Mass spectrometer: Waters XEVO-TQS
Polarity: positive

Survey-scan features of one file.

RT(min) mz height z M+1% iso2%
19.01 554.296 1.2e7 - - -
19.01 824.334 1.2e7 - - -
19.03 562.745 3.4e7 - - -
19.03 561.721 3.3e7 - - -
19.03 105.940 1.1e7 - - -
19.03 260.833 9.5e6 - - -
19.05 562.233 6.2e7 - - -
19.05 562.361 5.6e7 - - -
19.05 562.425 5.1e7 - - -
19.05 562.105 4.7e7 - - -
19.05 562.489 4.5e7 - - -
19.05 561.977 4.3e7 - - -
19.05 562.553 4.2e7 - - -
19.05 562.617 3.9e7 - - -
19.05 563.001 2.3e7 - - -
19.05 563.065 2.1e7 - - -
19.05 292.963 2.1e7 - - -
19.05 563.129 1.9e7 - - -
19.05 553.656 1.9e7 - - -
19.05 553.848 1.8e7 - - -
19.05 292.643 1.7e7 - - -
19.05 563.257 1.6e7 - - -
19.05 553.208 1.4e7 - - -
19.05 132.887 1.3e7 - - -
19.05 324.646 1.2e7 - - -
19.05 563.513 1.1e7 - - -
19.05 232.863 1.1e7 - - -
19.05 261.089 1.0e7 - - -
19.07 562.297 5.4e7 - - -
19.07 105.812 1.5e7 - - -
19.07 553.528 1.5e7 - - -
19.07 106.132 1.2e7 - - -
19.07 105.876 1.2e7 - - -
19.07 106.004 1.1e7 - - -
19.07 563.449 1.1e7 - - -
19.07 399.916 1.1e7 - - -
19.07 488.371 1.0e7 - - -
19.07 399.724 1.0e7 - - -
19.07 106.197 1.0e7 - - -
19.07 496.180 9.7e6 - - -
19.08 562.169 5.2e7 - - -
19.08 562.041 4.2e7 - - -
19.08 324.582 1.3e7 - - -
19.08 106.068 1.2e7 - - -
19.08 407.085 1.1e7 - - -
19.08 400.236 1.0e7 - - -
19.08 373.674 1.0e7 - - -
19.10 561.785 3.4e7 - - -
19.10 561.657 2.8e7 - - -
19.10 332.903 9.9e6 - - -
19.10 324.774 9.7e6 - - -
19.12 83.155 1.6e7 - - -
19.12 83.027 1.5e7 - - -
19.12 82.707 1.3e7 - - -
19.12 105.684 1.1e7 - - -
19.12 407.277 1.0e7 - - -
19.12 407.149 9.6e6 - - -
19.12 233.055 9.6e6 - - -
19.13 562.873 2.9e7 - - -
19.13 318.950 1.7e7 - - -
19.13 82.771 1.7e7 - - -
19.13 319.142 1.7e7 - - -
19.13 318.758 1.6e7 - - -
19.13 83.091 1.5e7 - - -
19.13 319.270 1.5e7 - - -
19.13 183.195 1.3e7 - - -
19.13 553.272 1.3e7 - - -
19.13 318.630 1.2e7 - - -
19.13 406.829 1.0e7 - - -
19.13 406.893 9.6e6 - - -
19.15 318.822 1.7e7 - - -
19.15 319.014 1.6e7 - - -
19.15 318.885 1.6e7 - - -
19.15 82.835 1.4e7 - - -
19.15 319.334 1.4e7 - - -
19.15 83.283 1.1e7 - - -
19.15 319.398 1.0e7 - - -
19.17 182.491 2.8e7 - - -
19.17 319.078 1.7e7 - - -
19.17 82.963 1.7e7 - - -
19.17 182.875 1.6e7 - - -
19.17 319.206 1.6e7 - - -
19.17 182.939 1.5e7 - - -
19.17 82.643 1.4e7 - - -
19.17 182.811 1.3e7 - - -
19.17 182.747 1.3e7 - - -
19.17 318.693 1.1e7 - - -
19.17 82.515 1.0e7 - - -
19.17 564.729 9.9e6 - - -
19.17 371.242 9.7e6 - - -
19.17 370.602 9.7e6 - - -
19.17 371.050 9.6e6 - - -
19.18 182.107 9.2e7 - - -
19.18 181.915 8.7e7 - - -
19.18 182.171 8.7e7 - - -
19.18 182.043 8.4e7 - - -
19.18 182.235 8.3e7 - - -
19.18 181.979 8.3e7 - - -
19.18 182.299 8.0e7 - - -
19.18 181.787 7.6e7 - - -
